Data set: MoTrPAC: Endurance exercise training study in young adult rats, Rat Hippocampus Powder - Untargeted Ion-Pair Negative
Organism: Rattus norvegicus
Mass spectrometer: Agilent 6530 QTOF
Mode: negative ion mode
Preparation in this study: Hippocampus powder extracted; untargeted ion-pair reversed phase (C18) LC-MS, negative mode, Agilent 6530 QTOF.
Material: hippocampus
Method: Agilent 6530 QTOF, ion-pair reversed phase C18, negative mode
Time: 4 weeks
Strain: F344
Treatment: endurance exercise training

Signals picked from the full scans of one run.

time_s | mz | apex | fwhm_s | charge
596 | 780.986 | 3.8e3 | 6 | -
596 | 999.043 | 3.4e3 | 6 | 1
596 | 1157.930 | 3.2e3 | 5 | 1
596 | 868.012 | 2.5e3 | 5 | -
596 | 1135.949 | 2.3e3 | 4 | -
596 | 1171.886 | 2.0e3 | 6 | -
596 | 441.012 | 2.0e3 | 6 | -
596 | 1070.903 | 2.0e3 | 5 | -
596 | 537.187 | 1.9e3 | 5 | -
596 | 1126.333 | 1.8e3 | 6 | 1
596 | 803.922 | 1.8e3 | 5 | -
596 | 825.986 | 1.4e3 | 4 | -
596 | 542.034 | 1.3e3 | 7 | -
597 | 809.929 | 5.6e3 | 7 | 1
597 | 730.928 | 2.5e3 | 4 | -
597 | 368.975 | 2.4e3 | 4 | -
597 | 1121.084 | 1.5e3 | 5 | 1
597 | 831.908 | 1.4e3 | 6 | -
597 | 348.065 | 1.4e3 | 4 | -
597 | 532.946 | 1.2e3 | 7 | -
597 | 951.078 | 1.1e3 | 7 | -
598 | 918.933 | 1.4e3 | 6 | -
599 | 1131.968 | 1.4e3 | 4 | -
600 | 769.990 | 3.8e3 | 4 | 1
600 | 662.010 | 2.4e3 | 6 | -
600 | 442.017 | 1.8e3 | 17 | -
600 | 353.004 | 1.6e3 | 4 | -
600 | 513.005 | 1.4e3 | 4 | -
600 | 673.971 | 1.4e3 | 5 | -
600 | 898.013 | 1.3e3 | 4 | -
600 | 980.930 | 1.2e3 | 6 | -
600 | 928.503 | 1.1e3 | 5 | -
601 | 552.998 | 1.7e3 | 5 | -
601 | 583.104 | 1.5e3 | 6 | 1
601 | 683.214 | 1.5e3 | 8 | -
601 | 683.993 | 1.4e3 | 6 | -
602 | 405.029 | 2.8e3 | 6 | -
602 | 609.129 | 2.3e3 | 8 | 1
602 | 427.182 | 1.2e3 | 7 | -
603 | 777.413 | 3.8e3 | 8 | 1
603 | 780.387 | 2.2e3 | 9 | -
603 | 674.084 | 1.5e3 | 7 | -
603 | 721.421 | 1.3e3 | 7 | 1
603 | 935.429 | 1.2e3 | 4 | -
604 | 955.532 | 2.9e3 | 14 | 1
604 | 1170.432 | 2.3e3 | 5 | 1
604 | 581.249 | 1.8e3 | 5 | -
604 | 867.314 | 1.7e3 | 4 | -
604 | 662.158 | 1.7e3 | 7 | 1
604 | 865.311 | 1.1e3 | 4 | 1
605 | 611.145 | 3.3e3 | 20 | -
605 | 720.142 | 2.4e3 | 9 | 1
605 | 757.398 | 1.2e3 | 7 | -
605 | 982.015 | 1.2e3 | 19 | -
606 | 916.213 | 3.8e3 | 7 | 1
606 | 938.193 | 1.7e3 | 6 | -
606 | 1097.536 | 1.3e3 | 12 | 1
606 | 991.509 | 1.3e3 | 9 | 1
606 | 141.017 | 1.3e3 | 19 | -
606 | 346.056 | 1.2e3 | 19 | -
606 | 941.516 | 1.1e3 | 7 | -
606 | 1145.450 | 1.1e3 | 8 | 1
607 | 841.418 | 1.5e3 | 5 | 1
607 | 665.271 | 1.4e3 | 7 | -
607 | 1045.571 | 1.4e3 | 7 | -
608 | 999.558 | 4.1e3 | 13 | 1
608 | 1035.534 | 2.6e3 | 9 | 1
608 | 944.489 | 2.2e3 | 7 | 1
608 | 805.444 | 1.9e3 | 7 | 1
608 | 1190.533 | 1.1e3 | 4 | -
609 | 1117.497 | 1.7e3 | 8 | 1
610 | 1167.420 | 2.6e3 | 6 | 1
610 | 956.508 | 1.7e3 | 9 | -
610 | 954.519 | 1.2e3 | 7 | -
611 | 360.971 | 2.0e3 | 6 | -
611 | 766.107 | 1.1e3 | 8 | 1
612 | 404.131 | 4.7e3 | 6 | 1
612 | 338.989 | 4.0e3 | 6 | 1
612 | 700.967 | 3.9e3 | 6 | 1
612 | 1127.427 | 2.2e3 | 6 | 1
612 | 689.022 | 2.0e3 | 5 | -
612 | 390.115 | 1.8e3 | 7 | -
612 | 722.948 | 1.6e3 | 6 | -
612 | 1040.964 | 1.6e3 | 4 | -
612 | 691.287 | 1.6e3 | 6 | 1
612 | 1045.582 | 1.4e3 | 14 | 1
612 | 625.277 | 1.3e3 | 7 | -
612 | 744.129 | 1.2e3 | 7 | -
613 | 673.291 | 1.4e3 | 10 | -
613 | 527.971 | 1.4e3 | 8 | -
614 | 740.188 | 3.0e3 | 7 | 1
614 | 1079.561 | 2.9e3 | 13 | 1
614 | 988.518 | 2.0e3 | 6 | -
614 | 1141.568 | 1.8e3 | 17 | 1
614 | 801.424 | 1.5e3 | 5 | -
614 | 633.298 | 1.4e3 | 16 | -
615 | 709.297 | 1.5e3 | 7 | 1
615 | 849.468 | 1.2e3 | 6 | 1
615 | 985.544 | 1.2e3 | 7 | 1
616 | 217.065 | 6.0e3 | 6 | -
